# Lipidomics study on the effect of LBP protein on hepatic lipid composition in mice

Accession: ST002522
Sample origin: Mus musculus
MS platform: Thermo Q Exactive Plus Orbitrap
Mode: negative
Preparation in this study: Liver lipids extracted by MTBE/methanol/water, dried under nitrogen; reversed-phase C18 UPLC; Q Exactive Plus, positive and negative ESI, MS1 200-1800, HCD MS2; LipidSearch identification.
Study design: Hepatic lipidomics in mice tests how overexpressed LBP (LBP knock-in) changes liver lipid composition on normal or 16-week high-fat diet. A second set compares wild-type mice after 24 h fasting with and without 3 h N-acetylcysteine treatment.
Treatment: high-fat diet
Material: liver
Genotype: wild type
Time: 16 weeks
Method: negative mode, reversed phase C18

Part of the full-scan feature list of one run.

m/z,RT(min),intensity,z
716.8365,14.96,4.1e4,-
540.9004,14.96,4.0e4,-
646.8529,14.98,1.4e5,-
526.8490,14.98,4.3e4,-
323.9067,15.01,4.7e4,-
476.7943,15.03,4.9e4,-
363.8734,15.03,4.1e4,-
475.8834,15.05,4.9e4,-
1445.9386,15.05,4.7e4,-
391.8936,15.05,4.0e4,-
398.8518,15.08,9.0e4,-
568.8364,15.10,8.4e4,-
696.6472,15.12,1.5e5,-
686.6184,15.12,6.8e4,-
704.8102,15.12,5.7e4,-
746.4828,15.12,5.5e4,-
443.8280,15.12,4.8e4,-
1495.9533,15.14,6.4e4,1
411.8782,15.14,6.3e4,-
334.8952,15.14,6.0e4,-
514.8160,15.14,4.9e4,-
214.9923,15.14,4.6e4,-
322.8916,15.14,4.0e4,-
458.8625,15.17,5.4e4,-
366.8720,15.17,4.9e4,-
712.8331,15.17,4.6e4,-
648.8499,15.17,4.6e4,-
672.7899,15.17,4.5e4,-
1090.3005,15.17,3.8e4,-
822.5781,15.19,7.3e4,-
469.1068,15.19,7.2e4,-
470.8691,15.19,5.4e4,-
537.0939,15.19,5.1e4,-
253.1061,15.19,4.3e4,-
426.8463,15.19,4.1e4,-
708.6473,15.21,1.6e5,-
526.8638,15.21,4.9e4,-
790.5538,15.24,2.2e5,1
301.5425,15.24,6.7e4,-
459.8809,15.24,4.3e4,-
